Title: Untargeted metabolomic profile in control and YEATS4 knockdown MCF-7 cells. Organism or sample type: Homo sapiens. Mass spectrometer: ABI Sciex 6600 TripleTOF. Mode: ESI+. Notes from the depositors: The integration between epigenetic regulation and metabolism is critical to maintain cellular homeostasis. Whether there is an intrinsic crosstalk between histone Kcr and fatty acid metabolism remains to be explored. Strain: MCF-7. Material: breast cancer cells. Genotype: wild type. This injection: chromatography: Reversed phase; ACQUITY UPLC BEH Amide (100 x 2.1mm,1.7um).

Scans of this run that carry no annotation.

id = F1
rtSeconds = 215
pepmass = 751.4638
    Ion m/z rel. int. %
=======================
     60.081           5
    118.857           5
    121.936           5
    184.077          26
    209.106           5
    214.806           5
    230.925           5
    274.941           5
    297.987           5
    308.367           5
    309.126           5
    318.870           5
    332.158           5
    347.201           5
    376.778           5
    415.327           5
    453.853           5
    495.522           5
    567.513          10
    673.478          21
    692.470          10
    751.471         100

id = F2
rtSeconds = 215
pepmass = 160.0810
    Ion m/z rel. int. %
=======================
     54.028          25
     59.931          25
     60.051          25
     65.004          25
     72.086          25
     79.055          50
     83.063          25
     86.015          25
     98.978          25
    100.078          25
    105.077          50
    107.057          25
    114.044          75
    115.056         100
    116.047          25
    117.065          50
    130.061          25
    131.082          25
    132.087          50
    133.061          25
    143.076          75
    160.083          75

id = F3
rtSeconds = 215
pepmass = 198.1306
    Ion m/z rel. int. %
=======================
     44.018           1
     54.987           7
     56.968           1
     71.093           1
     71.954           4
     74.933           5
     85.085           1
     93.074           1
     94.970           1
     98.071           4
     98.979         100
    109.057           1
    110.036           1
    111.040           2
    115.057           1
    117.060           2
    125.057           1
    126.011           1
    126.912           1
    135.026           2
    136.036           2
    153.064           5

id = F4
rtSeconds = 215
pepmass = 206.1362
    Ion m/z rel. int. %
=======================
     54.985          11
     59.004          21
     71.891          11
     82.999         100
     86.005          11
     98.980          32
    101.011          32
    103.972          11
    105.963          11
    111.008          42
    116.045          11
    123.045          11
    124.031          21
    128.053          11
    132.051          11
    133.046          11
    142.041          11
    144.068          11
    145.082          11
    150.071          42
    162.081          21
    206.135          21

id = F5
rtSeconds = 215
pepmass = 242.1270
    Ion m/z rel. int. %
=======================
     47.045           8
     56.966           8
     58.065           8
     68.009           8
     71.062           8
     71.954           8
     82.069          15
     82.999          15
     85.937           8
     91.049           8
     97.964           8
     98.976         100
     99.983          51
    101.018           8
    110.066          64
    110.977           8
    114.072           8
    127.134           8
    139.097          15
    140.991           8
    150.053           8
    151.974           8

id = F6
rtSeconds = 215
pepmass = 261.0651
    Ion m/z rel. int. %
=======================
     42.036          25
     44.050          50
     54.985          25
     56.965          25
     59.030          25
     60.049          50
     70.028          25
     84.043          50
     85.030          50
     86.066          50
     86.954          25
     88.040          75
     93.057          25
     98.979         100
     99.082          25
     99.981          50
    101.950          50
    102.060          75
    112.053          25
    114.059          50
    117.070          25
    148.063          50

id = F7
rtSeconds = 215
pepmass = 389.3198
    Ion m/z rel. int. %
=======================
     47.000          33
     59.061          33
     68.895          33
     81.072          33
     93.068          33
     95.085          33
    101.062          67
    111.047          33
    129.058          67
    130.063          67
    185.953          33
    198.959          33
    208.943          33
    212.866          33
    214.962         100
    230.214          33
    235.770          33
    238.964          33
    240.997          33
    241.956          33
    256.970          33
    257.992          33

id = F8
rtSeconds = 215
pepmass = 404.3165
    Ion m/z rel. int. %
=======================
     56.952          33
     59.045          33
     67.055          33
     69.069          33
     85.028          33
     89.107          33
    100.084          33
    105.049          33
    118.075          33
    124.951          33
    129.033          33
    130.891          33
    132.011          33
    136.067          67
    137.051         100
    186.995          33
    199.824          33
    212.175          33
    220.199          33
    222.985          33
    240.993          67
    404.320         100

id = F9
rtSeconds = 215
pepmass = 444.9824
    Ion m/z rel. int. %
=======================
     45.921          50
     47.952          50
     60.059          50
     85.030          50
    118.066          50
    136.061          50
    137.049         100
    137.993          50
    153.067          50
    160.080         100
    178.158          50
    197.104          50
    206.034          50
    212.977          50
    282.902          50
    284.730          50
    290.359          50
    290.773          50
    305.145          50
    312.947          50
    313.992          50
    354.950         100

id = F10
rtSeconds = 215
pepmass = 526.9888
    Ion m/z rel. int. %
=======================
     42.913          50
     48.034          50
     67.059          50
     70.067          50
     73.905          50
     83.954          50
     88.041          50
    116.902          50
    122.149          50
    136.070          50
    167.802          50
    176.898          50
    194.034          50
    196.148          50
    206.079          50
    210.253          50
    216.116          50
    219.168          50
    271.179          50
    292.941          50
    295.079          50
    342.308         100

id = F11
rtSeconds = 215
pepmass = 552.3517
    Ion m/z rel. int. %
=======================
     43.057          50
     86.098          25
     88.038          50
     96.106          25
    106.053          25
    113.000          25
    142.103          25
    155.007          25
    235.160          25
    260.052          25
    293.285          25
    299.323          25
    300.085          25
    340.820          25
    349.091          25
    355.056          25
    367.339         100
    368.156          25
    371.109          25
    380.327          50
    400.806          25
    415.436          25

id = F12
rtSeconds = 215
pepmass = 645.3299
    Ion m/z rel. int. %
=======================
    133.110          11
    134.094          11
    159.125          11
    163.151          11
    167.051          11
    182.039          11
    199.143          11
    210.156          11
    227.151          11
    229.809          11
    250.014          11
    261.048          11
    269.330          11
    274.890          11
    283.027          11
    293.235          11
    297.881          11
    306.295          11
    311.242          11
    316.285          11
    333.961          11
    385.280         100

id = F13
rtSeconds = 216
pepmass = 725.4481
    Ion m/z rel. int. %
=======================
    112.105           8
    147.006           8
    148.053           8
    155.115           8
    166.096           8
    176.944           8
    177.051           8
    184.083          25
    184.774           8
    223.116           8
    238.219           8
    244.810           8
    269.204           8
    286.259           8
    329.349           8
    345.869           8
    346.696           8
    371.944           8
    385.282          17
    633.582          17
    647.478          25
    725.449         100

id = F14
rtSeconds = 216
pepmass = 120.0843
    Ion m/z rel. int. %
=======================
     42.003          29
     43.016          29
     43.917          29
     44.944          29
     47.944          29
     50.935          29
     51.082          29
     56.048          67
     58.071          33
     60.085          33
     65.043          67
     74.064          33
     77.040         100
     80.046          33
     85.937          33
     91.058          33
     91.877          33
     93.873          33
    102.097         100
    105.061          33
    110.148          33
    115.938          33

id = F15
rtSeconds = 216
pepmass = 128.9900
    Ion m/z rel. int. %
=======================
     41.041          12
     42.031          12
     43.053          10
     44.051          24
     46.997          10
     47.908          10
     49.019          10
     54.037          24
     55.045          10
     56.051          48
     56.965          59
     58.069          10
     59.061          12
     59.993          10
     66.028          10
     67.058          12
     68.049          10
     71.062          12
     81.046          24
     82.054          59
     83.062          24
     84.083         100

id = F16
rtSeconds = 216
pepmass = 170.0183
    Ion m/z rel. int. %
=======================
     42.034           2
     56.051           1
     56.966         100
     58.065           1
     65.070           1
     66.986           2
     68.054           2
     70.068           4
     79.052           1
     81.049           1
     82.046           1
     83.059           5
     84.083           1
     86.971           1
     92.052           2
     93.061           1
     96.047           2
    100.993           7
    111.102           2
    124.090           6
    134.060           2
    152.991           2

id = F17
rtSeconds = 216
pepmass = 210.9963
    Ion m/z rel. int. %
=======================
     56.966         100
     59.064           1
     60.054           5
     66.990           1
     82.983           1
     97.993           1
    100.994          67
    110.979           5
    128.989          18
    194.075           1

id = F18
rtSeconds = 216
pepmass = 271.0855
    Ion m/z rel. int. %
=======================
     56.966           3
    100.993          17
    122.061           3
    123.070           2
    124.080           2
    128.991          16
    134.063          32
    140.071           3
    149.075           9
    150.060          15
    152.076         100
    161.077           4
    163.092           4
    166.077           4
    175.095          12
    176.098          26
    191.089           2
    219.080          13
    220.088           5
    227.096           4
    237.092           2
    271.088           4

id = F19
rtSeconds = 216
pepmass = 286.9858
    Ion m/z rel. int. %
=======================
     46.065           9
     47.994           5
     51.936           5
     54.949           5
     63.011           5
     84.048           5
     87.932           5
     94.080           5
    101.027           5
    110.070           9
    112.016           5
    112.924           5
    128.988           5
    130.016           5
    136.064         100
    147.966           9
    152.060          23
    154.940          25
    172.946           9
    198.971          14
    214.960          18
    217.092           9

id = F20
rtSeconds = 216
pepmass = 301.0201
    Ion m/z rel. int. %
=======================
     44.008          25
     70.057          25
     84.056          50
     94.977          25
    122.967          25
    128.991          25
    136.067          25
    150.976          75
    152.057          25
    156.959          50
    168.982          25
    172.158          25
    182.983         100
    210.982          75
    214.956          25
    216.093          25
    229.000         100
    232.881          25
    261.212          25
    283.124          25
    284.080          25
    289.270          25

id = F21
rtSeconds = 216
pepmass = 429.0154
    Ion m/z rel. int. %
=======================
     97.994          12
    110.001          12
    111.060          12
    119.091          12
    134.848          12
    140.924          12
    147.086          12
    154.935          12
    156.957          12
    256.973          35
    266.953          35
    274.983          24
    278.954         100
    316.993          24
    338.988          59
    347.012          76
    350.982          24
    365.019          24
    368.990          59
    386.997          35
    426.363          24
    429.017          35

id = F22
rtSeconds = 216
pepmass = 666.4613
    Ion m/z rel. int. %
=======================
     86.098           5
    148.938           5
    156.014           5
    184.079         100
    185.087          10
    188.244           5
    193.195           5
    220.155           5
    233.095           5
    256.979           5
    297.747           5
    319.749           5
    323.297           5
    328.365           5
    338.985           5
    340.218           5
    346.976           5
    357.040           5
    387.293           5
    389.320          10
    397.342           5
    666.454          35

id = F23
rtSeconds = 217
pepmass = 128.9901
    Ion m/z rel. int. %
=======================
     40.003          11
     42.036          12
     44.052          12
     44.978          12
     46.027          11
     46.970          11
     49.064          11
     49.968          11
     52.028          11
     55.048          11
     56.050          37
     56.967          49
     59.988          11
     64.012          11
     65.028          11
     65.945          11
     76.961          12
     81.049          12
     82.058          12
     83.064          25
     84.083         100
    111.057          12

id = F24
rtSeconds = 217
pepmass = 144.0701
    Ion m/z rel. int. %
=======================
     41.037           2
     42.038           5
     43.018          44
     43.948           3
     46.031           3
     51.071           3
     54.009           3
     56.051         100
     57.033          39
     58.979          11
     67.921           3
     70.065          19
     74.062           8
     75.929           3
     81.050           3
     84.046           8
     98.062          25
    100.009           3
    102.056           8
    102.971           5
    112.001           3
    116.065           3

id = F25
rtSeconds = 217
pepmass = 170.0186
    Ion m/z rel. int. %
=======================
     41.041           1
     43.018           1
     55.054           1
     56.050           1
     56.966         100
     59.062           2
     66.982           1
     68.053           2
     70.068           4
     76.992           1
     79.055           1
     82.053           1
     82.982           2
     92.056           2
     93.063           3
     96.070           2
    100.993          12
    109.080           2
    110.075           2
    110.977           3
    124.092           6
    128.991           3

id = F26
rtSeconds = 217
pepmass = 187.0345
    Ion m/z rel. int. %
=======================
     56.966         100
     62.072           6
     70.065           6
     71.951           6
     73.065           6
     81.045          19
     83.087           6
     91.977           6
     97.027           6
     98.978           6
    100.993          19
    109.077           6
    125.121          12
    127.957           6
    142.036           6
    143.038           6
    159.075           6
    160.082           6
    170.080          12
    175.139           6
    179.959           6
    184.230           6

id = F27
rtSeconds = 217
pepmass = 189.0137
    Ion m/z rel. int. %
=======================
     54.985           5
     56.051           5
     56.966          35
     58.064           3
     58.994           3
     66.987           5
     71.952           8
     73.999           3
     79.932           3
     84.082           5
     91.056           5
     93.073           3
     98.103           3
     98.976         100
     99.935           3
    100.081           3
    100.994           5
    106.969           8
    126.060           3
    143.061           3
    144.045           3
    145.067           3

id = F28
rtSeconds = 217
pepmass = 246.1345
    Ion m/z rel. int. %
=======================
     57.035           1
     59.061           4
     60.083           4
     85.032         100
    115.054           1
    118.068           7
    130.067           3
    144.085           5
    146.062          12
    170.066           5
    188.074           8

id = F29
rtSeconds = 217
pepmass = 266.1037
    Ion m/z rel. int. %
=======================
     45.034           4
     57.034           2
     70.030           2
     71.016           2
     73.029           2
     82.030           9
     83.033           4
     85.029          18
    112.040           4
    113.046           4
    119.038           3
    136.065         100
    137.066          13
    146.067           3
    148.066          23
    150.064           4
    176.061           4
    177.068           5
    178.079           6
    179.082           6
    188.071           3
    218.093           3

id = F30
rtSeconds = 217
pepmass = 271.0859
    Ion m/z rel. int. %
=======================
     56.967           4
    100.994          10
    122.062           2
    124.076           3
    128.991          14
    134.063          33
    140.073           3
    149.075          10
    150.060          17
    152.074         100
    162.083           2
    163.090           6
    166.077           4
    175.095           7
    176.100          18
    191.085           2
    194.108           1
    209.081           1
    219.082          18
    220.092           6
    227.094           4
    237.094           3

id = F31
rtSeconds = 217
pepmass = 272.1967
    Ion m/z rel. int. %
=======================
     56.966           2
     60.084           5
     75.026           2
     83.087          14
     85.029         100
    111.082           3
    128.988           5
    134.061           4
    135.066          11
    140.078           2
    150.060           4
    151.060           4
    152.076          17
    153.078          18
    175.093           2
    176.097           4
    177.103           7
    213.116           9
    219.084           3
    220.086           5
    221.086           2
    272.196           4

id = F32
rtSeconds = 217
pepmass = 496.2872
    Ion m/z rel. int. %
=======================
     54.031           2
     55.056           2
     57.018           2
     69.069           2
     81.072           5
     83.088           5
     88.038           2
     93.072           2
     95.090           5
    109.099           2
    111.121           2
    117.910           2
    121.109           2
    125.101           2
    131.081           2
    135.123           5
    184.957           5
    237.226           5
    256.972           5
    311.266         100
    324.263           7
    375.996           5

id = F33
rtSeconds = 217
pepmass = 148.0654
    Ion m/z rel. int. %
=======================
     41.975          50
     43.923          43
     44.980          43
     47.900          43
     57.072          50
     58.995         100
     59.904          43
     60.997          50
     65.041          50
     70.058          50
     80.898          50
     84.046         100
     85.011          50
     92.047          50
     94.038          50
    100.028          50
    102.022          50
    103.045         100
    108.004          50
    119.065         100
    120.049         100
    148.068          50

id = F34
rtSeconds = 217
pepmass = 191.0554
    Ion m/z rel. int. %
=======================
     42.033           2
     44.050           5
     57.990           2
     58.997          13
     61.013           7
     76.023          11
     88.025         100
    116.018           2
    148.114           5

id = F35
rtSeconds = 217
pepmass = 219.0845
    Ion m/z rel. int. %
=======================
     42.026          25
     45.918          21
     56.964          50
     76.019          25
     88.024         100
     98.980         100
    100.997          25
    108.055          25
    118.068          25
    126.006          25
    128.991          25
    131.065         100
    132.077          25
    133.048          25
    134.052          25
    145.082          75
    146.062          75
    147.069          25
    148.058          25
    175.102          25
    176.164          25
    194.218          25

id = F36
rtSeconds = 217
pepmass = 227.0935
    Ion m/z rel. int. %
=======================
     43.056          50
     59.059          50
     68.053          50
     81.045          50
     84.024          50
     84.994          50
     86.941          50
     89.010          50
     96.077          50
     98.980          50
    103.011          50
    112.998         100
    113.969          50
    125.091          50
    126.025          50
    142.844          43
    145.811          43
    146.062          43
    176.080          50
    181.041          50
    192.904          50
    209.114          50

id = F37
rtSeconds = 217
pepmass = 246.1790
    Ion m/z rel. int. %
=======================
     57.070           2
     60.082           4
     85.030         100
    144.107           1
    146.062           2

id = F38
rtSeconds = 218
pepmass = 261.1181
    Ion m/z rel. int. %
=======================
     43.056           1
     44.050           7
     57.070           3
     58.068           3
     59.061           1
     60.081           5
     63.091           1
     70.034           1
     76.903           1
     84.046           4
     85.030         100
     86.066           7
     88.042           7
     93.074           1
     98.979           3
    102.056           9
    104.056           3
    144.112           3
    146.069           4
    148.070           3
    150.060           3
    246.180           3

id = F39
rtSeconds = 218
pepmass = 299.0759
    Ion m/z rel. int. %
=======================
     44.048          33
     59.066          67
     76.029          33
     83.091          33
     86.060          67
     88.024          33
    102.062          33
    118.901          33
    136.065         100
    137.075          33
    142.083          33
    150.981          33
    168.981          33
    170.047          33
    226.094          33
    234.942          33
    237.833          33
    240.020          33
    252.132          33
    255.113          33
    281.031          33
    287.916          33

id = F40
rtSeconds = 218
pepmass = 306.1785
    Ion m/z rel. int. %
=======================
     44.049          25
     46.064          37
     51.953          12
     59.062          12
     60.057          25
     86.064          50
     88.041          74
    102.058         100
    114.056          12
    130.056          12
    146.083          12
    147.059          12
    148.073          50
    185.120          12
    201.965          12
    202.217          11
    202.979          11
    205.978          11
    207.058          11
    213.233          12
    250.174          12
    258.057          12

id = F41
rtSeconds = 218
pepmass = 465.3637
    Ion m/z rel. int. %
=======================
     86.099          23
     88.040          12
    102.066           6
    104.091           6
    179.193           6
    184.077         100
    225.274           6
    233.980           6
    270.940           6
    289.029           5
    289.158           5
    289.887           5
    290.704           5
    290.902           6
    303.060           6
    344.032           6
    347.007          17
    347.303           6
    359.234           6
    418.322           6
    444.746           6
    448.137           6

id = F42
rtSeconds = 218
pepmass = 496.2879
    Ion m/z rel. int. %
=======================
     41.041           1
     57.069           1
     66.008           1
     67.052           1
     69.063           1
     71.082           1
     81.074           3
     83.085           3
     88.041           1
     95.088           3
     97.103           1
    106.057           1
    107.073           1
    109.108           1
    111.118           3
    116.934           1
    121.109           3
    123.120           1
    125.137           1
    184.087           3
    311.274         100
    324.263           4

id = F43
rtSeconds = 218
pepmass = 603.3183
    Ion m/z rel. int. %
=======================
     66.940          14
     67.933          14
     81.074          14
     95.086          14
    107.090          14
    109.105          14
    117.068          14
    135.113          14
    149.135          14
    150.977          14
    155.017          43
    176.119          14
    198.985          14
    236.954          14
    237.229          14
    243.035          14
    245.274          14
    269.250          14
    282.078          14
    311.266         100
    317.068          28
    361.288          28

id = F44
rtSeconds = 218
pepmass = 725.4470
    Ion m/z rel. int. %
=======================
     66.954          20
    117.135          20
    141.925          20
    151.124          20
    160.138          20
    166.021          20
    179.225          20
    184.077         100
    197.128          20
    212.243          40
    244.986          20
    253.855          20
    261.248          20
    275.090          20
    320.282          20
    320.669          20
    340.892          20
    358.316          20
    361.146          20
    638.398          40
    647.489          60
    681.452          60

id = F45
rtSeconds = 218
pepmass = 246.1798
    Ion m/z rel. int. %
=======================
     60.084           3
     85.032         100
    144.109           1

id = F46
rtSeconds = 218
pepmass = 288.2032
    Ion m/z rel. int. %
=======================
     46.066          22
     56.965          11
     69.070          43
     70.068          22
     72.082          32
     86.100          93
     95.088          11
     98.982          11
    100.993          32
    115.008          22
    116.074          22
    119.128          11
    120.084          54
    122.003          11
    128.989         100
    129.116          11
    143.122          11
    152.062          11
    157.073          11
    175.104          22
    187.024          11
    263.098          22

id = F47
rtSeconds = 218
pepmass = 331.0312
    Ion m/z rel. int. %
=======================
     70.071          20
     78.874          20
     98.987         100
    100.979          20
    128.989          60
    139.021          20
    152.824          20
    176.987          20
    184.889          20
    198.985          40
    199.985          20
    210.188          20
    211.950          20
    212.249          17
    212.948          17
    213.194          17
    222.998          20
    240.988          40
    282.030          20
    283.287          20
    288.119          20
    314.251          20

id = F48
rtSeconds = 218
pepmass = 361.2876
    Ion m/z rel. int. %
=======================
     40.013          33
     41.042          33
     43.055          67
     48.955          33
     67.055          67
     79.057         100
     81.073          33
     91.061          67
     93.072          67
     95.088         100
     98.985          33
    105.072          33
    107.089          67
    109.104          67
    117.069          33
    119.090          33
    129.056          67
    131.090          67
    151.038          67
    184.952          67
    210.986         100
    238.000          67

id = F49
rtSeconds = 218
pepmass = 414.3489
    Ion m/z rel. int. %
=======================
     44.914          30
     84.083          60
     86.095          15
     87.091          15
    101.108          15
    129.108          45
    130.091          60
    147.120          84
    149.044          15
    154.112          15
    186.127          30
    187.106          15
    198.971          15
    204.140          30
    211.208          30
    228.892          15
    238.039          15
    242.006          30
    281.995          30
    294.297          45
    357.316          30
    414.351         100

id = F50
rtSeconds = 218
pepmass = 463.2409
    Ion m/z rel. int. %
=======================
     53.017           9
     74.047           9
     86.097         100
     99.091           9
    106.054           9
    146.071          17
    152.859           9
    157.105           9
    159.077          17
    174.071           9
    184.085           9
    185.143          17
    188.173           9
    214.223           9
    215.880           9
    217.148          17
    269.104           9
    272.170           9
    277.758           9
    287.158          35
    341.022          17
    342.030          17

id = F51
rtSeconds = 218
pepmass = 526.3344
    Ion m/z rel. int. %
=======================
     69.071           7
     86.095           4
     88.041          46
     95.088           7
     98.987           4
    102.127           4
    106.057          11
    155.015          18
    157.024           4
    173.023           7
    183.194           4
    184.081           7
    197.848           4
    228.248           4
    242.054           4
    267.277          11
    288.895           7
    340.301           7
    341.318         100
    354.318          11
    421.294          11
    508.310           7

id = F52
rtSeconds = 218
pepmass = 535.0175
    Ion m/z rel. int. %
=======================
     70.033           8
     88.044           8
    100.875           8
    147.127           8
    250.005           8
    260.066           8
    287.054          17
    305.177           8
    307.751           8
    312.888           8
    318.787           8
    321.354           8
    340.942           8
    341.315          45
    342.924           8
    354.312          17
    354.929           8
    384.954          72
    421.294          17
    430.182          25
    444.965          25
    474.985         100

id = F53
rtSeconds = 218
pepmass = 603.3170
    Ion m/z rel. int. %
=======================
     68.003          50
     71.074          50
     89.106          50
    155.012         100
    174.153          50
    190.069          50
    203.150          50
    245.233          50
    272.107          50
    287.246          50
    294.205          50
    296.333          50
    317.073          50
    329.334          50
    330.232          50
    343.325          50
    371.981          50
    375.821          50
    384.946          50
    428.661          50
    452.961          50
    474.985         100

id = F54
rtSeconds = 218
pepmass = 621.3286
    Ion m/z rel. int. %
=======================
     40.935          10
     43.062          10
     79.961          10
    119.087          10
    131.090          10
    139.026          10
    155.015          10
    162.027          10
    233.082          10
    245.180          10
    246.133          19
    262.756          10
    269.240          19
    274.012          10
    283.030          48
    293.160          10
    300.374          10
    313.840          10
    317.073          10
    321.079          10
    335.095          10
    361.285         100

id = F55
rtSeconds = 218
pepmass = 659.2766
    Ion m/z rel. int. %
=======================
     76.045          20
     89.118          20
    112.101          20
    190.218          20
    220.775          20
    236.139          20
    247.286          20
    306.709          20
    307.381          40
    339.293          20
    345.211          20
    361.285          20
    391.775          20
    417.236          20
    452.180          20
    479.199         100
    506.914          20
    510.509          20
    512.988          20
    529.768          20
    621.317          40
    659.275         100

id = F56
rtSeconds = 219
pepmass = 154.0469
    Ion m/z rel. int. %
=======================
     40.990           1
     55.014           1
     58.902           1
     65.038           3
     70.070           1
     71.039           1
     82.015           2
     90.051           2
     91.057          73
     92.066           2
     95.060           3
    101.043           2
    102.048           5
    104.051          12
    111.099           2
    117.060           8
    118.069         100
    119.076          89
    125.019           2
    129.047           2
    137.019           3
    154.049           3

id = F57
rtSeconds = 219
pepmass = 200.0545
    Ion m/z rel. int. %
=======================
     77.040           1
     91.057          11
     98.978           9
    113.018           1
    117.060           2
    118.069          57
    119.076          66
    137.018           3
    141.014           3
    154.046         100

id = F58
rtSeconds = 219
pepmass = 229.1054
    Ion m/z rel. int. %
=======================
     53.041           2
     56.968           5
     91.057           4
     98.980           4
    100.994           4
    102.931           2
    104.049           2
    113.022           2
    115.056           3
    115.968           3
    117.062           4
    118.066          28
    119.075          34
    128.997           2
    137.018           2
    138.963           2
    142.073           2
    146.065           3
    146.924           4
    154.048          85
    183.097         100
    229.106           7

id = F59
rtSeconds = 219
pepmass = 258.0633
    Ion m/z rel. int. %
=======================
     57.035           6
     74.007          13
     81.048          10
     82.058           6
     85.032          24
     95.086           6
     98.979         100
    112.029           3
    113.021           6
    115.077           3
    116.009           3
    118.066           3
    119.078           6
    126.071          10
    127.030           6
    128.010           6
    146.016          10
    147.964          10
    154.049          13
    155.031          56
    156.969           6
    183.102          10

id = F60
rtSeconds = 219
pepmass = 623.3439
    Ion m/z rel. int. %
=======================
     98.976          28
    141.166          14
    141.996          14
    151.154          14
    154.849          14
    155.024          28
    165.180          14
    173.116          14
    180.947          14
    182.189          14
    187.239          14
    195.232          14
    249.283          14
    250.258          14
    272.240          14
    273.270          14
    283.018          14
    284.035          28
    285.043          14
    363.302         100
    428.181          28
    491.802          28
